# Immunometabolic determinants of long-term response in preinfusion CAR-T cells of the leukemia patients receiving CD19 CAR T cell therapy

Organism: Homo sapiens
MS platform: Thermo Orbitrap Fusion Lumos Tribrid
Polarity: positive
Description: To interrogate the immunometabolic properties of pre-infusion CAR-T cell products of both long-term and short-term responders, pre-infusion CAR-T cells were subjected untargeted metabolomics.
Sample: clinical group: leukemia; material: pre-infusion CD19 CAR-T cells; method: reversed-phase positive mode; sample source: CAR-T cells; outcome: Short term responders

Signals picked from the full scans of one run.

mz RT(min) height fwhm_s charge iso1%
131.0813 1.04 4.4e5 3 - -
979.1278 1.04 4.3e5 3 - -
1001.1090 1.04 4.1e5 3 - -
153.0910 1.04 4.0e5 128 - -
777.1659 1.04 3.5e5 2 - -
125.0961 1.04 3.3e5 184 - -
718.9947 1.04 3.2e5 4 - -
138.0546 1.04 3.1e5 10 - -
157.1223 1.04 3.0e5 139 - -
510.0069 1.04 3.0e5 4 - -
117.0546 1.04 2.5e5 179 - -
919.1061 1.04 2.3e5 3 - -
103.0390 1.04 2.3e5 5 - -
1219.0463 1.04 2.0e5 3 - -
161.0444 1.04 1.9e5 3 - -
197.0656 1.05 1.2e6 4 - -
519.1388 1.05 1.1e6 186 - -
404.1763 1.05 8.6e5 3 - -
114.0549 1.05 8.1e5 20 - -
115.0501 1.05 5.4e5 121 - -
341.1078 1.05 5.4e5 4 - -
517.0324 1.05 5.2e5 5 - -
141.0910 1.05 4.8e5 42 - -
167.0554 1.05 4.8e5 186 - -
183.0530 1.05 4.5e5 4 - -
137.0594 1.05 4.3e5 183 - -
127.0753 1.05 4.1e5 8 - -
219.0475 1.05 4.1e5 4 - -
214.0921 1.05 4.0e5 4 - -
196.9610 1.05 3.3e5 5 - -
197.1537 1.05 3.1e5 186 - -
111.0804 1.05 3.0e5 164 - -
156.0655 1.05 2.9e5 40 - -
183.1017 1.05 2.8e5 73 - -
1099.0855 1.05 2.7e5 3 - -
141.1273 1.05 2.7e5 5 - -
114.0661 1.05 2.5e5 9 - -
159.0764 1.05 2.4e5 91 - -
151.1118 1.05 2.2e5 114 - -
511.0140 1.05 2.2e5 4 - -
663.1120 1.05 2.2e5 3 - -
160.0605 1.05 1.9e5 63 - -
149.1325 1.05 1.7e5 52 - -
149.0961 1.05 1.7e5 14 - -
137.1324 1.06 1.1e6 7 - -
447.0679 1.06 9.9e5 3 - -
324.0592 1.06 6.6e5 3 - -
155.0703 1.06 3.3e5 186 - -
224.0683 1.06 2.8e5 13 - -
169.1223 1.06 2.7e5 34 - -
740.9771 1.06 2.6e5 5 - -
265.1118 1.06 2.3e5 5 - -
109.0647 1.06 2.1e5 30 - -
413.0372 1.06 1.9e5 3 - -
137.0790 1.06 1.9e5 12 - -
113.0344 1.07 8.6e5 2 - -
346.0413 1.07 3.8e5 5 - -
483.0484 1.07 2.2e5 5 - -
532.9965 1.07 2.2e5 4 - -
126.0549 1.08 7.8e5 10 - -
167.0484 1.08 6.7e5 3 - -
347.0943 1.08 5.1e5 4 - -
113.0596 1.08 4.5e5 182 - -
113.0232 1.08 3.8e5 36 - -
135.1168 1.08 3.7e5 184 - -
155.1067 1.08 3.3e5 165 - -
139.0389 1.08 2.2e5 17 - -
369.0762 1.08 1.9e5 4 - -
163.1117 1.08 1.7e5 16 - -
622.7832 1.09 6.8e5 8 - -
489.1148 1.09 5.3e5 3 - -
189.0305 1.09 1.9e5 2 - -
183.1381 1.09 1.8e5 72 - -
324.0460 1.09 1.7e5 5 - -
130.0498 1.10 1.0e6 7 - -
137.0960 1.10 2.4e5 78 - -
257.0897 1.10 2.4e5 3 - -
129.0658 1.11 7.5e5 38 - -
404.8478 1.11 6.0e5 7 - -
504.1800 1.11 5.2e5 3 - -
482.1981 1.11 5.1e5 4 1 28
524.8064 1.11 2.4e5 7 - -
137.1324 1.12 1.1e6 13 - -
127.0389 1.12 9.3e5 2 - -
113.0345 1.12 8.6e5 6 - -
124.0393 1.12 8.4e5 12 - -
395.0800 1.12 3.1e5 15 - -
173.0420 1.12 3.1e5 7 - -
310.1140 1.12 2.9e5 11 - -
185.1537 1.12 2.9e5 130 - -
121.1011 1.12 2.9e5 14 - -
280.8474 1.12 2.2e5 5 - -
400.8059 1.12 1.9e5 4 - -
146.1176 1.13 7.3e5 4 - -
332.0954 1.13 4.7e5 6 - -
342.8476 1.13 3.8e5 7 - -
371.1235 1.13 3.4e5 13 - -
188.1031 1.13 3.1e5 3 - -
140.0703 1.13 2.1e5 14 - -
292.1029 1.13 1.9e5 12 - -
